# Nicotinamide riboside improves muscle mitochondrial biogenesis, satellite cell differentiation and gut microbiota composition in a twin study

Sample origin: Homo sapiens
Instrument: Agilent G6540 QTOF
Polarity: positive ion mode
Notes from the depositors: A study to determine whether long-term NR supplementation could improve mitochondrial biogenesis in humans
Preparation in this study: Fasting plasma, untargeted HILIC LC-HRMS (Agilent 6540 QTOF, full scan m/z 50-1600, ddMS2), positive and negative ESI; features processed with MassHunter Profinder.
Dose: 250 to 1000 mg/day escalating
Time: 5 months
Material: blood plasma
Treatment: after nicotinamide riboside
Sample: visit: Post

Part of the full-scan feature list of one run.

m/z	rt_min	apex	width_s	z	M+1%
347.316	4.43	4.1e2	19	-	-
299.140	4.44	4.1e2	7	-	-
251.184	4.45	7.3e2	23	-	-
224.175	4.45	4.7e2	9	-	-
435.322	4.45	4.6e2	8	-	-
111.055	4.45	4.3e2	12	-	-
279.159	4.45	3.8e2	3	-	-
193.142	4.46	6.4e2	10	-	-
708.495	4.46	4.0e2	20	-	-
181.132	4.46	3.7e2	4	-	-
223.154	4.47	5.4e2	10	-	-
103.955	4.48	1.9e3	31	-	-
295.213	4.48	6.0e2	10	-	-
263.139	4.49	1.1e3	2	-	-
102.091	4.49	7.2e2	3	-	-
89.059	4.49	4.7e2	9	-	-
707.491	4.50	7.9e2	11	-	-
226.180	4.50	6.5e2	15	-	-
378.325	4.50	6.2e2	27	-	-
430.162	4.50	6.1e2	13	-	-
146.080	4.50	5.6e2	5	-	-
257.221	4.50	5.3e2	9	-	-
202.118	4.51	1.6e3	5	-	-
212.144	4.51	9.0e2	25	-	-
322.284	4.51	5.7e2	18	-	-
308.269	4.51	5.0e2	4	-	-
171.149	4.51	5.0e2	13	-	-
156.113	4.52	9.5e2	5	-	-
288.230	4.52	4.8e2	5	-	-
196.148	4.52	4.7e2	12	-	-
283.175	4.52	4.5e2	15	-	-
208.135	4.53	5.6e2	18	-	-
203.063	4.53	4.8e2	19	-	-
659.512	4.53	4.1e2	10	-	-
337.143	4.54	1.5e3	5	1	21
237.169	4.54	7.3e2	16	-	-
157.134	4.54	6.2e2	15	-	-
69.070	4.54	5.9e2	3	-	-
408.177	4.54	5.6e2	10	-	-
282.278	4.54	5.1e2	6	-	-
237.234	4.54	4.2e2	12	-	-
243.133	4.54	4.0e2	6	-	-
131.162	4.54	3.8e2	9	-	-
391.284	4.55	1.5e3	32	-	-
794.546	4.55	1.1e3	4	1	48
644.399	4.55	8.5e2	2	-	-
59.060	4.55	6.1e2	10	-	-
385.350	4.55	5.2e2	17	-	-
363.312	4.55	4.8e2	10	-	-
182.082	4.55	3.8e2	6	-	-
227.174	4.56	1.0e3	11	-	-
336.322	4.56	6.2e2	7	-	-
180.049	4.56	5.8e2	13	-	-
222.113	4.57	8.1e2	16	-	-
262.253	4.57	6.6e2	7	-	-
538.536	4.57	6.6e2	4	-	-
223.157	4.58	5.4e2	6	-	-
300.201	4.58	3.8e2	7	-	-
308.152	4.59	9.4e2	4	-	-
193.143	4.59	5.2e2	11	-	-
174.123	4.59	4.3e2	5	-	-
229.197	4.59	4.3e2	5	-	-
141.102	4.59	4.1e2	4	-	-
285.299	4.59	4.0e2	6	-	-
151.096	4.60	2.2e3	50	-	-
310.145	4.60	3.9e2	3	-	-
422.352	4.60	3.7e2	5	-	-
224.129	4.61	1.4e3	17	-	-
158.067	4.61	1.2e3	10	-	-
256.176	4.61	5.5e2	5	-	-
541.450	4.61	5.1e2	13	-	-
365.345	4.61	4.3e2	15	-	-
130.050	4.62	6.0e2	4	-	-
175.144	4.62	4.7e2	4	-	-
382.379	4.63	1.1e3	7	-	-
105.954	4.63	9.8e2	37	-	-
196.143	4.63	5.8e2	6	-	-
150.111	4.63	5.2e2	5	-	-
298.049	4.64	4.0e2	5	-	-
142.098	4.65	9.5e2	4	-	-
241.156	4.65	7.4e2	4	-	-
359.122	4.65	7.3e2	7	-	-
358.094	4.65	6.8e2	9	-	-
428.385	4.65	5.8e2	5	-	-
145.101	4.66	5.7e2	7	-	-
80.948	4.67	7.0e2	8	-	-
381.343	4.67	3.8e2	3	-	-
250.177	4.68	8.6e2	3	-	-
414.265	4.68	4.8e2	4	-	-
265.118	4.68	4.7e2	6	-	-
173.078	4.69	1.8e3	2	-	-
559.513	4.69	5.0e2	9	-	-
1417.223	4.70	5.5e2	7	-	-
317.193	4.70	5.0e2	7	-	-
940.814	4.71	9.9e2	9	2	76
736.853	4.71	7.1e2	5	-	-
132.003	4.73	2.1e3	4	-	-
399.307	4.73	1.2e3	7	-	-
304.100	4.73	1.2e3	4	-	-
429.318	4.73	1.0e3	4	-	-
